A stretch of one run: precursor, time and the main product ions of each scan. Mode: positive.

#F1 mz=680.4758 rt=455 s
495.2585|100
551.3239|70
607.3800|64
439.1989|64
496.2567|34
608.3939|25
552.3224|22
663.4467|22
383.1384|22
609.3794|19
440.2165|13
665.4464|12
168.0695|11
677.4081|11
497.2699|11
664.4355|9
441.1960|7
527.3618|7
617.4329|7
553.3281|6
327.0800|5
678.3872|5

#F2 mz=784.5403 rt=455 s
122.0952|100
124.0846|19
123.0947|18
450.2389|8
607.3794|6
551.3295|6
297.2450|5
312.2882|5
609.4133|5
608.3813|4
495.2599|4
781.9736|4
781.5280|3

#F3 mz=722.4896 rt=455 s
685.4274|100
607.3854|90
495.2618|77
551.3214|74
439.1882|37
663.4315|29
608.3864|26
496.2583|22
686.4220|20
440.1995|14
553.3384|14
664.4419|12
538.0865|11
691.5659|10
643.1310|9
552.3250|9
365.1792|8
495.5941|8
327.0613|7
665.4340|7
581.2963|7
497.2699|6

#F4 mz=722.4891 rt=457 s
685.4289|100
551.3237|50
495.2581|40
439.1971|26
552.3222|21
663.4515|19
607.3859|19
686.4273|15
440.2056|11
608.3928|11
496.2685|8
383.1261|8
553.3387|7
683.4451|7
486.3023|6
664.4470|5
133.0892|4
363.1609|4
609.4075|4
441.2104|4
494.8719|4
251.0406|3

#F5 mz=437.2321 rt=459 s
437.2331|100
203.1765|9
435.2310|9
245.2191|6

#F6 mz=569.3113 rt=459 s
569.3119|100
482.2521|9
530.3866|8
538.2988|7
455.1662|6

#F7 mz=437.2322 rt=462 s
437.2373|100
435.3567|9
137.1364|6
434.2294|6
283.2643|5

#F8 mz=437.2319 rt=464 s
435.2154|100
107.0832|49
382.3494|40
245.8295|38
286.1780|38
371.1652|38

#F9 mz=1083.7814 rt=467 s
553.3946|100
313.1834|42
554.3981|29
555.3931|9
314.1852|5

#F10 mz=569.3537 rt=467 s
286.1756|100
284.1664|62
315.2184|54
314.2360|50
567.3113|50
343.2473|46
317.2701|42
149.0278|38
287.1830|37

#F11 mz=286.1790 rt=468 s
175.0643|100
186.0579|85
146.0626|30
172.0876|24
174.0582|22
189.0767|19
202.0896|18
187.0575|17
127.1157|16
200.0691|16
166.0625|12

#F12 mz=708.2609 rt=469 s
667.2444|100
669.2386|39
668.2472|30
651.2123|12
383.0909|10
670.2481|10
433.1275|8
685.2607|8
333.0506|8
299.0268|7
653.2187|7
652.2073|7
415.1188|6
301.0244|6
595.1457|5
319.0363|4
461.0804|4
667.7479|4
671.2237|4
286.1796|3
385.0883|3
399.0816|3

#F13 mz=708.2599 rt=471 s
667.2374|100
669.2348|42
668.2379|34
333.0539|13
416.1081|10
433.1340|9
651.2096|9
286.1837|8
685.2473|8
314.2099|7
653.1930|7
317.0346|6
311.3054|6
568.3293|6
663.9266|6
383.0852|6
652.2040|6
228.1499|6
385.0789|5
670.2387|5
699.2391|5
302.0150|5

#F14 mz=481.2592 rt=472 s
481.2626|100
479.2346|16
454.6644|12
478.2723|12
121.1010|11
478.7478|11
217.0996|10
440.4118|10
83.0853|10
260.2045|10
248.1028|8
323.2795|8
373.3165|8
479.3921|5

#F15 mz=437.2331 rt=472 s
437.2368|100
435.2195|10
209.7620|8
144.0809|7
371.2012|7
435.3618|7
193.1995|7
307.0204|5
367.1963|5

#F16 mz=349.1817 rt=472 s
349.1812|100
347.1649|9

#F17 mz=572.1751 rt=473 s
172.1152|100
569.3130|44
116.0517|43
570.3215|19
369.1007|15
285.0256|13
333.9661|12
286.0368|11
508.2348|11
173.1186|10
208.0786|10
204.0930|8
284.0250|8
371.0899|8
249.1342|7
287.0192|7
331.9766|7
191.1761|6
180.0446|5
257.9782|5
493.3609|5
209.0703|5

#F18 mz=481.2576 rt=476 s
481.2627|100
478.7626|10
135.1210|9
443.3349|8
334.1788|8
450.2466|8
278.0743|7
260.1338|7
270.1805|7
479.2579|5

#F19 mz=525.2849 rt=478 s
525.2900|100
522.5875|43
523.5976|23
218.1253|16
523.4593|12
190.1293|9
159.0651|8
199.0558|8
271.3128|8
508.4983|8
199.1278|7
411.3728|7
457.3338|7
269.2066|7
303.1470|7
270.3038|5

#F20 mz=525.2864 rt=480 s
522.6054|100
523.6167|94
523.2838|33
260.1695|23
270.2452|23
198.0964|21
298.3521|18
451.2240|17
269.1670|16
287.1952|16
485.3715|16
486.4253|16
487.3958|16
483.3654|14

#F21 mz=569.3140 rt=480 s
569.3203|100
327.2046|19
402.3890|7
528.3410|7
121.1024|6
283.2660|6
566.6505|6
288.2007|5
309.1833|5
313.1796|5
512.4918|5
271.2416|5
566.5139|5

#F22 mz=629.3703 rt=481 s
609.4112|100
626.3685|100
626.8428|94
585.4662|83
578.5771|81
627.3479|78
287.1948|72
593.3893|72
615.1049|72
412.1775|69
553.3609|67
573.7423|67
239.1516|58
591.3416|56
151.9763|53

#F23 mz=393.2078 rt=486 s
393.2119|100
181.0815|8
161.1378|7

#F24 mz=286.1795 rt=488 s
186.0546|100
175.0638|45
188.0717|34
146.0609|19
159.0660|14
202.0854|14
187.0640|11
176.0681|11
201.0765|10
240.2270|10
147.0661|9
200.0719|8
199.0930|7
144.0440|7
183.0607|6
238.1666|6
171.0694|5
185.0930|5
213.0819|5
226.1346|5
241.2357|5
190.0865|5

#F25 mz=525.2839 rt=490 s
522.6092|100
523.6069|40
270.3092|37
227.0573|36
523.4109|35
271.3163|32
288.1992|29
356.2914|29
484.3796|29
204.2447|28
298.3533|28
289.2200|27
167.0758|26
242.1986|26
368.1799|25
381.2586|25
414.3049|24
260.1792|23
494.7712|23
443.3801|21

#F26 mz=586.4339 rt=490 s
474.3188|100
530.3889|29
418.2618|29
362.1931|23
475.3317|15
306.1324|14
583.3356|9
531.3871|9
476.3262|8
226.1036|7
421.2752|5
421.1836|4
567.4877|4
205.2023|4
275.1303|4
313.1876|3
363.1852|3
490.4422|3
531.9564|3
230.1219|3
282.1582|3
419.2532|3

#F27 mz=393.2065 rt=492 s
393.2116|100
391.1851|6

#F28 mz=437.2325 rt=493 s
437.2384|100
406.2220|10
231.0215|7
434.2197|7
334.1818|6
202.1998|6
300.1832|5

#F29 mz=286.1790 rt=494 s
186.0543|100
175.0619|65
202.0889|45
188.0725|32
284.3361|19
189.0860|17
214.0880|14
174.0502|13
162.0625|12
200.0635|12
167.0672|11
198.1677|11
146.0662|11
212.0690|10
130.0649|9
199.1020|9
129.0637|8
177.0737|8
267.1519|8
159.0704|8
268.2574|8
268.1738|7

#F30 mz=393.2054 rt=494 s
283.1044|100
376.2445|48

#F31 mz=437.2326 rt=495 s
435.2473|100
393.2852|81
178.1270|76
301.2208|61
161.0498|54
232.0583|54
83.0861|51

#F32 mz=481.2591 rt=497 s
481.2633|100
478.2607|15
391.2131|6
478.4837|6
185.0748|6
145.1087|5
176.1411|5
254.2459|4

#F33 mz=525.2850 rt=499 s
525.2889|100
522.5986|87
523.6021|29
522.2720|24
523.4318|22
523.2851|16
481.3481|12
523.7761|11
193.0843|10
288.1864|10
522.7673|10
174.1158|9
483.4157|9
496.4802|8
266.9826|8
261.1615|7
393.1803|7
441.2802|7
508.3649|7
227.2025|5

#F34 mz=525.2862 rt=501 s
525.2903|100
522.5945|14
466.7316|7
523.4414|7
523.6041|7
503.3074|7
211.1308|5
259.1263|5
270.3086|5
298.3490|4
523.2930|4
216.1805|4
260.1534|4

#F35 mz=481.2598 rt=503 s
287.1613|100
208.1510|91
122.0576|76
478.4427|64

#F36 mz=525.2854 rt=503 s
525.2932|100
522.6016|30
523.5938|20
523.2704|18
260.1650|13
250.1770|10
506.3891|9
177.1071|8
324.3483|8
494.2704|8
130.1736|7
509.4489|6
482.3545|5

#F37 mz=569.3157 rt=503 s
569.3217|100
105.0684|13
166.0624|11
491.2001|11
566.3593|11
475.3108|10
567.3462|10
122.0998|8
237.1244|8
566.6475|8
260.1650|8
508.5286|8
226.9495|7
482.2985|7
566.5413|7
286.1900|7

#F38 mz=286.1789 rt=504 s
175.0665|100
286.1824|86
186.0572|82
188.0705|23
147.0695|15
187.0599|15
146.0662|12
176.0693|12
172.0806|8
183.1739|7
240.2283|7
104.0526|7
132.0503|6
162.0591|6
160.0734|6
130.0699|6
216.0897|6
159.0750|5
174.0559|5
198.0880|5
212.1165|5
180.9549|5

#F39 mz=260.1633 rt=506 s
175.0667|100
159.0752|28
146.0637|23
186.0642|17
176.0717|14
172.0750|14
147.0723|13
174.0624|11
188.0795|10
258.1499|7
200.1067|6
178.0713|6
162.1011|6
189.0768|6
181.1808|5
245.1175|5
110.9527|5
130.0693|5
161.0533|5
133.0505|4

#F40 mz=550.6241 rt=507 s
298.3512|100
286.1916|73
516.2893|64
187.0969|45
527.4431|44
548.8895|41
518.2899|39
303.1553|37
217.1157|36
224.0261|35
273.1608|33
493.2768|33
481.2708|32
502.3503|31
546.4517|31
299.3716|29
510.4546|29
291.2441|27
511.4160|25
547.4896|25
548.6384|24

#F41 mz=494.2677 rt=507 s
144.0854|100
180.1014|70
133.0946|61
393.2178|55
371.1635|47
177.1199|41
467.2964|39
454.3659|38
437.2208|35
172.1252|33
386.3718|33
475.4197|33
451.2191|32
338.3603|30

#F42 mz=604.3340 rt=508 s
166.0932|100
144.0778|79
188.1097|66
484.9458|39
173.0883|38
230.1157|38
402.4352|35
532.6236|32
483.3749|29
177.1200|28
375.2149|28
115.0860|27
135.1097|27
164.9840|27
259.1136|26
468.4133|25
582.8026|25
239.1566|24
601.6912|24
602.7236|24
89.0619|23
110.1151|22

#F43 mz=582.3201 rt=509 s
177.1143|100
189.1164|49
109.1075|44
437.9810|40
579.6950|38
566.5250|37
451.1516|36
188.1010|35
166.0994|34
226.9520|33
545.3201|33
516.7966|32
578.7331|31
159.1178|29
178.1224|29
312.3018|29
221.1448|27
144.0854|26
300.9951|26
418.2649|26
435.2373|26
435.3836|24

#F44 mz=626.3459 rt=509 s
144.0844|100
166.0947|77
133.0901|62
537.9815|46
221.1482|43
232.1411|43
504.0663|36
382.7470|33
288.2121|30
311.3226|29
176.0697|29
560.3217|28
243.1241|26
589.3717|26
340.3802|24
583.5214|23
135.0060|22
144.9359|22
622.8612|22
216.9374|21
303.2775|21
375.2272|21

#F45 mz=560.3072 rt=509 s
177.1200|100
557.3655|95
144.0778|89
188.1097|75
89.0653|64
135.0060|62
417.4180|60
438.2345|53
273.2346|49
558.3620|49
480.7578|47
509.9653|47
204.1112|44
221.1550|44
223.1589|44
517.4633|44
437.2561|42
287.1576|40
526.3752|40
167.1113|38
331.1880|38
405.2148|38

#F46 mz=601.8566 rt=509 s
144.0819|100
221.1444|88
166.0931|75
177.1181|54
599.3549|50
598.0848|37
561.4237|35
133.0873|31
188.1010|31
311.2994|29
596.3402|29
155.0992|28
283.1964|28
488.7431|25
421.8837|24
186.9575|23
566.8285|23
115.0929|22
419.2171|22
575.3281|22
226.9551|20
597.8510|20

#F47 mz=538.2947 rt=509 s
89.0653|100
175.1405|80
518.2902|78
274.1310|67
463.2269|65
144.0778|55
391.1982|55
349.1739|53
501.2796|53
133.0838|51
265.9713|51
320.8073|47
481.2611|45
170.0909|44
375.2025|44
536.2713|44
177.1242|40
400.1878|40
536.4076|40
178.1224|38

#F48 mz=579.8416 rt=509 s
166.0994|100
177.1216|93
576.3412|87
576.8390|87
106.9479|85
144.0778|78
221.1353|72
437.2343|72
89.0623|70
577.3943|67
331.1648|65
283.1817|63
311.3001|63
538.4354|63
116.0590|59
569.3505|59
552.6531|57
363.1880|54
575.3281|54
107.0732|52
255.2598|52
312.2005|52

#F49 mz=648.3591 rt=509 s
144.0839|100
166.0961|63
89.0656|61
221.1448|60
177.1200|59
325.1949|47
311.2969|45
222.1507|43
526.2875|41
188.1101|39
425.2418|39
175.0998|33
210.1288|33
90.0667|32
134.0966|32
226.9647|32
231.1224|32
133.0903|30
575.3434|30
555.2936|29
81.0727|28
283.2763|28

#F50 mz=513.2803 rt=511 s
144.0827|100
166.0938|99
177.1166|77
288.1576|59
486.2709|52
405.2071|50
274.1785|43
435.2230|43
256.1417|40
497.1684|40
484.1649|39
159.0987|38
354.1877|38
157.0871|37
273.1346|35
288.2874|34
481.2380|33
157.0072|32
510.5027|32
210.9294|30
178.1275|29
249.1612|29

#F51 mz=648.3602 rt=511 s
648.3679|100
144.0770|53
625.3449|21
635.0255|17
645.0270|15
166.0880|15
494.7694|14
133.0812|13
209.1097|13
378.2264|12
311.3095|12
339.1048|11
564.2863|11
393.2105|10
309.2116|10
392.3010|9
445.9861|9
613.3452|9
177.1081|8
553.2871|8
634.8970|8
283.1803|8

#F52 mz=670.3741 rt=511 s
283.2661|100
89.0637|65
311.3022|49
422.2816|46
210.1063|45
626.3495|45
221.1311|43
274.1785|43
246.0719|42
287.1198|42
635.3468|42
333.2031|41
133.0774|39
149.0753|39
188.1062|39
219.0790|39
309.2059|38
284.2755|36
222.1370|35
283.1803|34
509.3080|34
177.1675|30

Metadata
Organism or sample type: Pseudomonas aeruginosa
Acquired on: microTOF LC
Strain: PA14
Genotype: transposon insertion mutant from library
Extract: ethyl acetate/methanol
Title: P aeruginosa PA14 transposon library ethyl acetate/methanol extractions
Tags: proteomics
MassIVE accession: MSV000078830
